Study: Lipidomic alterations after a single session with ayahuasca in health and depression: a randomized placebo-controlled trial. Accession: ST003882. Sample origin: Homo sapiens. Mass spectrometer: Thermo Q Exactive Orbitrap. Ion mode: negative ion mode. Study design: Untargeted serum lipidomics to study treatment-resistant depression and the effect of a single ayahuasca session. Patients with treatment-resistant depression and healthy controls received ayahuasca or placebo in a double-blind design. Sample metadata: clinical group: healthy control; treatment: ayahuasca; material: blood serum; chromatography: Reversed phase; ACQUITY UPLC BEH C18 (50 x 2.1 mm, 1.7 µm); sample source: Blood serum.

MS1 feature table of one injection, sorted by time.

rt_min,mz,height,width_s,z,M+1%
9.55,517.279,1.3e5,10,-,-
9.55,252.979,1.2e5,7,-,-
9.55,509.316,1.2e5,17,-,-
9.55,159.976,1.1e5,7,-,-
9.56,116.929,1.3e5,21,-,-
9.56,377.004,1.0e5,9,-,-
9.57,137.027,3.6e5,11,-,-
9.57,319.034,1.9e5,34,-,-
9.57,126.905,1.7e5,40,-,-
9.57,149.009,1.3e5,18,-,-
9.57,448.997,1.2e5,10,-,-
9.57,163.040,1.2e5,5,-,-
9.57,216.004,8.2e4,7,-,-
9.58,123.902,1.7e5,25,-,-
9.58,681.302,1.6e5,10,-,-
9.58,437.276,1.4e5,23,-,-
9.58,178.095,1.3e5,14,-,-
9.58,317.197,1.3e5,14,-,-
9.58,379.252,1.1e5,16,-,-
9.58,276.943,1.1e5,12,-,-
9.58,433.317,1.0e5,7,-,-
9.58,209.004,9.5e4,7,-,-
9.60,313.238,1.0e5,4,-,-
9.61,673.347,1.1e5,4,-,-
9.61,344.999,1.0e5,7,-,-
9.61,291.008,9.4e4,5,-,-
9.62,141.011,2.8e5,5,-,-
9.63,328.959,1.8e5,46,-,-
9.63,229.108,1.4e5,11,-,-
9.63,268.902,1.4e5,16,-,-
9.63,445.243,1.3e5,9,-,-
9.63,392.905,8.8e4,8,-,-
9.64,134.865,1.3e5,21,-,-
9.64,375.166,1.3e5,13,-,-
9.64,173.045,1.1e5,4,-,-
9.64,510.918,7.9e4,12,-,-
9.66,300.263,1.6e5,68,-,-
9.66,249.150,9.7e4,9,-,-
9.66,199.053,9.2e4,5,-,-
9.67,203.030,2.0e5,25,-,-
9.67,314.915,1.5e5,6,-,-
9.67,125.097,1.4e5,30,-,-
9.67,465.037,1.0e5,5,-,-
9.67,226.145,9.7e4,7,-,-
9.68,568.353,1.4e5,7,-,-
9.68,361.187,1.3e5,6,-,-
9.68,361.012,1.3e5,35,-,-
9.68,393.267,1.1e5,11,-,-
9.68,743.294,1.1e5,9,-,-
9.68,311.902,1.1e5,4,-,-
9.68,330.947,8.4e4,6,-,-
9.70,471.292,2.2e5,13,-,-
9.70,441.018,1.7e5,37,-,-
9.70,429.250,1.4e5,4,-,-
9.70,285.271,1.2e5,13,-,-
9.70,234.976,1.0e5,16,-,-
9.70,285.171,8.6e4,5,-,-
9.72,419.229,1.1e5,7,-,-
9.72,126.987,9.1e4,4,-,-
9.73,389.182,1.5e5,32,-,-
9.73,301.981,9.6e4,4,-,-
9.74,215.129,1.3e5,15,-,-
9.74,252.979,1.2e5,5,-,-
9.74,118.041,9.3e4,6,-,-
9.74,359.208,9.1e4,4,-,-
9.75,539.325,2.6e5,7,-,-
9.75,248.080,1.5e5,21,-,-
9.75,141.061,1.4e5,17,-,-
9.75,433.208,9.9e4,12,-,-
9.76,137.027,4.2e5,4,-,-
9.76,221.999,1.2e5,6,-,-
9.76,269.140,8.9e4,5,-,-
9.78,693.247,4.3e5,4,-,-
9.78,768.315,4.3e5,5,-,-
9.78,473.281,3.7e5,4,-,-
9.78,778.589,3.2e5,3,-,-
9.78,579.536,2.6e5,3,-,-
9.78,537.304,2.6e5,11,-,-
9.78,767.286,2.3e5,10,-,-
9.78,393.171,2.2e5,9,-,-
9.78,453.395,1.8e5,13,-,-
9.78,341.196,1.7e5,9,-,-
9.78,558.303,1.6e5,15,-,-
9.78,327.254,1.5e5,12,-,-
9.78,294.179,1.4e5,9,-,-
9.78,588.306,1.4e5,8,-,-
9.78,892.606,1.3e5,7,-,-
9.78,496.342,1.3e5,4,-,-
9.78,187.134,1.2e5,4,-,-
9.78,525.310,1.2e5,9,-,-
9.78,354.014,1.2e5,7,-,-
9.78,182.989,1.0e5,15,-,-
9.78,201.031,1.0e5,5,-,-
9.79,364.889,1.4e5,16,-,-
9.79,148.970,1.4e5,40,-,-
9.79,301.129,1.4e5,14,-,-
9.79,301.166,1.3e5,44,-,-
9.79,194.989,1.3e5,24,-,-
9.79,475.255,1.2e5,20,-,-
9.79,257.052,1.0e5,7,-,-
